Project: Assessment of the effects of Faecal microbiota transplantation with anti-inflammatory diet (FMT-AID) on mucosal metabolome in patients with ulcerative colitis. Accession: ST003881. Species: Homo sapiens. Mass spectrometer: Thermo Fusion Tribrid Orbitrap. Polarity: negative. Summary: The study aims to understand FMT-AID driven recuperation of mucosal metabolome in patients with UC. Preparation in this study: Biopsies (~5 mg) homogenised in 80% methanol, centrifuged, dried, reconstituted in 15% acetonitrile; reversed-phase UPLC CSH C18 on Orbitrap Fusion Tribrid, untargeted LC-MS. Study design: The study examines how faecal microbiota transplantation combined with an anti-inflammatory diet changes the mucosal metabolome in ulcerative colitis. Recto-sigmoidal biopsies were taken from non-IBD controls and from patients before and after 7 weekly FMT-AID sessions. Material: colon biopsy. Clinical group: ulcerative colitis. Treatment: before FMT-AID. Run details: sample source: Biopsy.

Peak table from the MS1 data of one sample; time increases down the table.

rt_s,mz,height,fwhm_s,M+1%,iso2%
194,164.8954,8.8e3,66,-,-
194,142.9289,8.0e3,44,-,-
194,347.0530,7.4e3,39,-,-
194,174.9606,6.4e3,16,-,-
196,239.9031,1.1e5,94,-,-
196,164.9474,5.3e4,98,-,-
196,91.0128,3.9e4,7,-,-
196,173.9261,2.8e4,96,-,-
196,199.0725,2.6e4,21,-,-
196,599.0976,2.5e4,55,-,-
196,73.9704,9.5e3,119,-,-
196,184.8897,8.3e3,71,-,-
196,180.9125,7.1e3,25,-,-
196,428.9584,6.9e3,41,-,-
196,336.8909,6.7e3,14,-,-
198,368.9995,8.5e4,155,-,-
198,218.0671,5.2e4,18,-,-
198,303.9137,4.5e4,91,-,-
198,307.8907,2.3e4,69,-,-
198,162.8933,1.9e4,80,-,-
198,196.9854,1.2e4,60,-,-
198,440.0119,8.9e3,30,-,-
198,171.9469,7.7e3,64,-,-
198,403.8786,7.6e3,46,-,-
198,268.8686,6.8e3,25,-,-
198,621.0795,6.3e3,12,-,-
198,252.9036,6.0e3,46,-,-
200,145.9307,1.1e5,144,-,-
200,273.0019,7.2e4,158,-,-
200,166.9750,3.5e4,236,-,-
200,233.9309,3.4e4,96,-,-
200,89.0155,1.3e4,19,-,-
200,208.9346,1.3e4,73,-,-
200,162.9337,1.3e4,57,-,-
200,188.8876,1.0e4,71,-,-
200,237.9304,9.9e3,94,-,-
200,227.8944,9.3e3,87,-,-
200,286.9699,7.4e3,67,-,-
200,326.9037,6.9e3,43,-,-
200,316.8876,6.1e3,11,-,-
201,353.8961,2.8e4,71,-,-
201,617.1082,2.1e4,43,-,-
201,472.1663,1.5e4,25,-,-
201,340.9932,1.3e4,185,-,-
201,237.9078,9.1e3,66,-,-
201,290.9673,7.6e3,23,-,-
201,352.1142,7.2e3,30,-,-
201,296.9842,6.7e3,27,-,-
201,113.0606,6.1e3,43,-,-
203,360.9709,4.3e4,128,-,-
203,264.1372,3.4e4,20,-,-
203,418.0300,1.9e4,37,-,-
203,359.8713,1.0e4,66,-,-
203,421.8836,8.0e3,55,-,-
203,240.8709,7.2e3,48,-,-
203,169.0506,6.7e3,35,-,-
203,287.0652,6.4e3,9,-,-
203,405.0184,6.3e3,19,-,-
205,146.9232,2.7e4,62,-,-
205,204.9667,1.5e4,115,-,-
205,329.8386,9.6e3,32,-,-
205,322.8870,9.4e3,55,-,-
205,320.0513,7.2e3,25,-,-
205,226.9661,6.7e3,43,-,-
207,219.0776,4.9e4,16,-,-
207,257.9137,2.7e4,92,-,-
207,203.9461,1.5e4,78,-,-
207,440.9615,1.5e4,37,-,-
207,168.9811,1.4e4,103,-,-
207,291.8838,1.3e4,87,-,-
207,294.9838,1.1e4,89,-,-
207,482.0309,6.8e3,9,-,-
209,304.9141,3.7e4,98,-,-
209,410.0319,3.3e4,39,-,-
209,228.9967,2.5e4,105,-,-
209,179.9362,2.3e4,92,-,-
209,261.8511,2.0e4,73,-,-
209,275.9188,1.8e4,73,-,-
209,289.8855,1.4e4,89,-,-
209,196.9851,1.3e4,19,-,-
209,142.9248,1.1e4,228,-,-
209,369.8611,9.7e3,82,-,-
209,309.1095,6.4e3,7,-,-
209,207.0682,6.4e3,11,-,-
209,102.9486,6.3e3,16,-,-
209,443.8657,6.2e3,18,-,-
210,123.0086,4.1e4,382,-,-
210,418.9796,3.0e4,35,-,-
210,383.1146,2.8e4,11,-,-
210,391.9005,1.9e4,75,-,-
210,372.9740,1.5e4,37,-,-
210,609.0759,1.4e4,21,-,-
210,233.9469,1.4e4,91,-,-
210,476.0139,7.0e3,28,-,-
210,112.9724,6.2e3,44,-,-
212,305.0182,3.5e4,82,-,-
212,304.0342,3.2e4,19,-,-
212,418.0970,2.1e4,71,-,-
212,240.0515,2.1e4,35,-,-
212,425.9970,1.7e4,35,-,-
212,292.1404,1.4e4,19,-,-
212,539.2838,1.3e4,12,-,-
212,160.8926,1.2e4,238,-,-
212,219.9313,1.2e4,83,-,-
212,432.0139,1.1e4,35,-,-
212,356.8307,9.0e3,62,-,-
212,158.8930,7.2e3,76,-,-
212,441.9696,6.0e3,11,-,-
214,161.9356,4.1e4,222,-,-
214,404.0150,3.6e4,41,-,-
214,429.1265,2.0e4,12,-,-
214,419.9882,1.9e4,43,-,-
214,325.8623,1.2e4,85,-,-
214,190.8884,1.2e4,162,-,-
214,101.9407,1.2e4,115,-,-
214,143.9353,8.6e3,71,-,-
214,309.8566,7.2e3,48,-,-
216,235.0824,1.9e4,9,-,-
216,227.0675,1.5e4,14,-,-
216,274.1410,1.4e4,55,-,-
216,236.9266,1.1e4,98,-,-
216,446.9061,9.9e3,64,-,-
216,100.0038,9.3e3,35,-,-
216,177.0208,8.2e3,19,-,-
216,139.0035,7.8e3,78,-,-
216,437.8486,7.8e3,57,-,-
216,170.9414,6.3e3,18,-,-
217,285.9087,1.1e5,92,-,-
217,159.9390,8.8e4,188,-,-
217,192.9288,5.5e4,94,-,-
217,91.0129,4.5e4,28,-,-
217,273.0730,4.1e4,12,-,-
217,204.9425,3.1e4,75,-,-
217,378.9186,2.5e4,71,-,-
217,197.9024,1.5e4,73,-,-
217,263.0442,1.4e4,11,-,-
217,391.0163,1.3e4,46,-,-
217,290.0632,1.2e4,11,-,-
217,119.9468,1.2e4,60,-,-
217,440.8891,1.1e4,64,-,-
217,364.0266,9.7e3,28,-,-
217,155.0349,8.9e3,99,-,-
217,187.9419,7.6e3,9,-,-
217,286.9085,7.6e3,66,-,-
217,266.0897,7.3e3,12,-,-
217,239.9129,6.5e3,25,-,-
217,277.8769,6.5e3,28,-,-
217,184.9930,6.1e3,50,-,-
219,310.9312,5.4e4,80,-,-
219,365.8839,2.5e4,71,-,-
219,158.9409,2.0e4,220,-,-
219,372.9015,1.8e4,67,-,-
219,441.1994,9.5e3,11,-,-
219,180.9124,8.0e3,9,-,-
219,235.0396,7.0e3,18,-,-
221,376.1364,6.2e4,12,17,-
221,339.9923,2.9e4,135,-,-
221,260.9165,1.7e4,71,-,-
221,102.9334,9.2e3,57,-,-
221,325.9012,7.0e3,62,-,-
221,264.0127,6.1e3,28,-,-
223,251.0787,4.5e4,12,-,-
223,127.0148,3.4e4,405,-,-
223,397.1731,2.3e4,14,-,-
223,275.8799,1.7e4,87,-,-
223,191.0561,8.5e3,9,-,-
223,201.1132,8.4e3,46,-,-
223,199.0976,7.8e3,48,-,-
223,433.8717,7.5e3,59,-,-
224,260.0236,5.5e4,34,-,-
224,335.8911,4.9e4,91,13,-
224,237.0882,2.1e4,34,-,-
224,315.0837,1.4e4,7,-,-
224,430.0384,1.3e4,39,-,-
224,153.0192,1.1e4,117,-,-
224,390.9815,1.0e4,78,-,-
224,300.1203,9.8e3,16,-,-
224,372.1062,9.5e3,27,-,-
224,174.0020,8.6e3,32,-,-
224,369.1304,6.6e3,11,-,-
224,112.9722,6.1e3,12,-,-
226,160.0614,6.7e4,11,-,-
226,402.1997,1.8e4,7,-,-
226,229.8743,1.5e4,85,-,-
226,282.1462,1.4e4,28,-,-
226,496.2416,9.9e3,25,-,-
226,212.9976,9.5e3,89,-,-
226,174.9605,6.8e3,18,-,-
228,312.0951,9.2e4,9,-,-
228,302.0661,2.3e4,9,-,-
228,329.0853,1.5e4,11,-,-
228,160.9391,1.1e4,274,-,-
228,221.0820,8.0e3,82,-,-
230,303.0836,5.9e4,9,-,-
230,384.0329,4.4e4,43,-,-
230,257.0781,4.2e4,9,-,-
230,225.8973,2.9e4,94,-,-
230,317.0994,2.7e4,12,-,-
230,343.1625,2.4e4,14,-,-
230,293.0549,2.0e4,7,-,-
